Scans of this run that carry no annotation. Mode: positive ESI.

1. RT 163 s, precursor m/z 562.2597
**strong** 120.044, 135.116, 147.076, 216.067, 228.066, 244.068, 256.061, 274.072, 300.095, 320.079, 350.172, 396.188, 420.222, 438.228, 439.225, 466.227, 467.252, 484.233, 485.238, 512.232, 513.243, 530.245, 562.266
**weak** 107.085, 133.101, 150.092, 204.071, 230.082, 253.166, 284.130, 296.124, 310.100, 330.118, 449.215, 503.262, 544.261

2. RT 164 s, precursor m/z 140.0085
**strong** 76.960, 78.994, 79.023, 80.025, 80.989, 88.991, 96.886, 97.007, 99.003, 117.015, 124.963, 124.999, 125.980
**weak** 101.000, 106.951, 108.993, 119.882, 137.940

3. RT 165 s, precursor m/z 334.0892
**strong** 93.070, 101.948, 105.035, 134.955, 137.972, 152.966, 155.034, 157.020, 178.904, 196.997, 215.984, 257.980, 316.087
**weak** 83.044, 95.047, 95.088, 119.089, 119.963, 132.041, 134.050, 135.117, 156.078, 163.886, 168.957, 192.965, 196.916, 196.958, 227.064, 233.063, 241.163, 251.941, 260.131, 270.077, 270.136, 273.086, 298.069

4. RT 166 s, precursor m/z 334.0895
**strong** 79.018, 85.062, 85.947, 91.055, 95.046, 95.083, 105.033, 116.052, 119.962, 120.081, 131.068, 132.046, 133.020, 134.957, 137.970, 138.092, 152.969, 155.034, 155.977, 156.037, 160.951, 163.885, 178.902, 178.948, 194.048, 195.921, 196.924, 196.957, 199.912, 214.929
**weak** 145.086, 145.928, 147.071, 176.053, 213.947, 225.096

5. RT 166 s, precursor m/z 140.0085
**strong** 76.964, 78.995, 95.011, 97.009, 97.995, 99.000, 106.945, 122.957, 124.963, 126.975
**weak** 125.002, 127.000

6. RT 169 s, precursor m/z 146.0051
**strong** 70.956, 72.922, 72.936, 86.987, 88.969, 90.945, 91.940, 95.008, 95.998, 98.964, 105.919, 106.926, 108.957, 117.055, 118.906, 126.937, 132.923, 134.918, 135.923
**weak** 128.063, 136.919

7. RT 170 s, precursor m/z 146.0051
**strong** 70.957, 72.936, 77.985, 78.012, 79.958, 86.003, 86.955, 86.994, 88.967, 90.946, 95.009, 97.007, 101.924, 104.015, 105.940, 105.956, 108.957, 116.882, 116.908, 116.975, 117.910, 118.904, 118.922, 118.989, 119.935, 125.008, 125.959, 125.977, 129.976, 134.919, 134.961, 135.916, 136.911, 140.949
**weak** 88.866, 123.925

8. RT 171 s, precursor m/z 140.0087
**strong** 78.996, 79.023, 80.996, 94.975, 96.965, 97.006, 99.001, 101.991, 105.967, 110.000, 119.015, 120.000, 124.964, 125.002, 132.000
**weak** 88.992, 106.952, 125.972, 134.954

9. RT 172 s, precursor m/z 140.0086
**strong** 78.995, 80.991, 97.008, 99.004, 100.970, 101.001, 117.011, 119.010, 124.965, 125.968, 127.950, 134.962
**weak** 107.957, 108.988, 122.971, 124.995

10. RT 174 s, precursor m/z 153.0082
**strong** 74.928, 78.995, 79.020, 80.954, 90.982, 97.008, 101.014, 102.979, 104.993, 106.973, 109.010, 110.018, 118.018, 119.991, 123.006, 127.001, 132.016, 140.978, 141.016, 141.986
**weak** 74.983, 76.927, 78.977, 88.976, 88.995, 90.915, 90.948, 91.991, 95.945, 104.960, 107.915, 107.981, 108.992, 118.002, 143.967, 150.961

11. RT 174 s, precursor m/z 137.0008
**strong** 76.998, 77.986, 86.002, 86.992, 95.008, 95.998, 97.002, 104.014, 116.005, 125.010
**weak** 69.948, 74.966, 78.995, 79.016, 86.932, 87.995, 88.914, 95.065, 99.002, 99.999, 102.952, 103.994, 105.003, 112.023, 116.994, 118.950, 119.944, 131.010

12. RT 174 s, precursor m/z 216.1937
**strong** 86.002, 87.004, 95.008, 96.005, 97.002, 104.013, 116.005, 117.003, 126.008, 138.006, 147.006, 170.190
**weak** 83.084, 85.955, 86.990, 95.088, 102.850, 102.951, 110.983, 115.049, 116.085, 118.993, 120.989, 123.965, 125.012, 126.055, 127.009, 132.080, 146.006, 148.015, 156.955, 158.060, 159.961, 171.193, 188.093, 198.963

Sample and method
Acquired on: Maxis II HD Bruker q-TOF
Run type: standard
Project: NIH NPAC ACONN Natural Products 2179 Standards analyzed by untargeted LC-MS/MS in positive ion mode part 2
